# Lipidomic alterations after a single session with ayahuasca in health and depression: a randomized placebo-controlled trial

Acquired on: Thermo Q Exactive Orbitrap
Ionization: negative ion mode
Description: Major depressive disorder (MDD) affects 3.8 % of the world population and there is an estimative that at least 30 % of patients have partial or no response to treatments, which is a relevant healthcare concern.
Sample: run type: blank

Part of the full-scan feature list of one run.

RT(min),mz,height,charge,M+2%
10.14,550.5290,2.2e5,-,-
10.14,393.2680,1.6e5,-,-
10.15,510.3560,3.4e5,-,-
10.15,331.1401,2.0e5,-,-
10.15,686.5697,1.9e5,-,-
10.15,659.5498,1.6e5,-,-
10.16,180.0667,1.6e5,-,-
10.17,157.0506,2.3e5,-,-
10.17,301.1660,1.9e5,-,-
10.17,113.0609,1.6e5,-,-
10.17,226.1449,1.5e5,-,-
10.19,283.1918,2.2e5,-,-
10.19,375.1666,2.2e5,-,-
10.19,592.9210,1.6e5,-,-
10.20,561.3263,3.2e5,-,-
10.20,828.2826,2.0e5,-,-
10.20,227.1655,1.8e5,-,-
10.20,403.1971,1.7e5,-,-
10.20,431.2290,1.6e5,-,-
10.20,227.1292,1.6e5,-,-
10.20,465.0389,1.4e5,-,-
10.20,317.1972,1.4e5,-,-
10.21,359.1715,2.1e5,-,-
10.21,762.5999,1.7e5,-,-
10.21,101.0608,1.7e5,-,-
10.21,211.1339,1.5e5,-,-
10.21,779.5918,1.4e5,-,-
10.21,413.2196,1.4e5,-,-
10.22,621.5828,2.6e5,-,-
10.22,332.8844,1.9e5,-,-
10.24,465.3424,4.1e5,-,-
10.24,415.2338,1.9e5,-,-
10.24,369.3011,1.9e5,-,-
10.24,194.9887,1.3e5,-,-
10.25,665.6098,2.5e5,-,-
10.25,216.9195,1.9e5,-,-
10.25,301.0111,1.9e5,-,-
10.25,146.0248,1.8e5,-,-
10.25,363.0429,1.7e5,-,-
10.26,465.4312,2.6e5,-,-
10.26,769.3672,2.6e5,-,-
10.26,200.9452,2.5e5,-,-
10.26,168.0198,2.3e5,-,-
10.26,368.3617,2.3e5,-,-
10.26,431.0304,2.2e5,-,-
10.26,667.3170,2.0e5,-,-
10.26,144.1111,1.8e5,-,-
10.26,221.9997,1.3e5,-,-
10.27,593.3177,3.3e5,-,-
10.27,409.4054,3.0e5,-,-
10.27,442.9804,2.7e5,-,-
10.27,401.2185,2.1e5,-,-
10.27,257.1032,2.1e5,-,-
10.27,234.1581,2.1e5,-,-
10.27,829.2842,1.7e5,-,-
10.28,621.0021,1.9e5,-,-
10.28,407.2830,1.9e5,-,-
10.28,333.1559,1.8e5,-,-
10.30,389.0769,4.4e5,-,-
10.30,661.5265,3.2e5,-,-
10.30,235.9538,3.1e5,-,-
10.30,311.2958,2.4e5,-,-
10.30,343.1764,2.1e5,-,-
10.30,686.5689,2.0e5,-,-
10.30,224.9930,1.9e5,-,-
10.30,257.0521,1.9e5,-,-
10.30,330.9474,1.8e5,-,-
10.30,215.0101,1.6e5,-,-
10.30,383.9842,1.6e5,-,-
10.31,922.5797,2.5e5,-,-
10.31,331.1402,2.2e5,-,-
10.31,331.1766,2.0e5,-,-
10.31,187.0978,1.7e5,-,-
10.31,362.9819,1.4e5,-,-
10.32,271.1192,2.3e5,-,-
10.32,389.1817,2.1e5,-,-
10.32,259.1189,1.7e5,-,-
10.32,346.8790,1.7e5,-,-
10.33,537.3129,4.1e5,-,-
10.33,345.1557,2.5e5,-,-
10.33,415.2341,2.0e5,-,-
10.33,316.9247,1.9e5,-,-
10.33,211.1342,1.8e5,-,-
10.34,760.5698,3.4e5,-,-
10.34,268.9017,2.3e5,-,-
10.34,713.3018,1.9e5,-,-
10.34,465.5754,1.6e5,-,-
10.35,203.0298,2.4e5,-,-
10.35,507.4787,2.0e5,-,-
10.37,314.8736,2.2e5,-,-
10.37,402.9975,1.9e5,-,-
10.37,217.0170,1.8e5,-,-
10.38,711.3429,3.8e5,-,-
10.38,449.0984,2.7e5,-,-
10.38,243.1239,2.5e5,-,-
10.38,287.0448,2.4e5,-,-
10.38,538.3067,2.3e5,-,-
10.38,534.8216,2.1e5,-,-
10.38,112.9824,1.8e5,-,-
10.39,547.2617,2.8e5,-,-
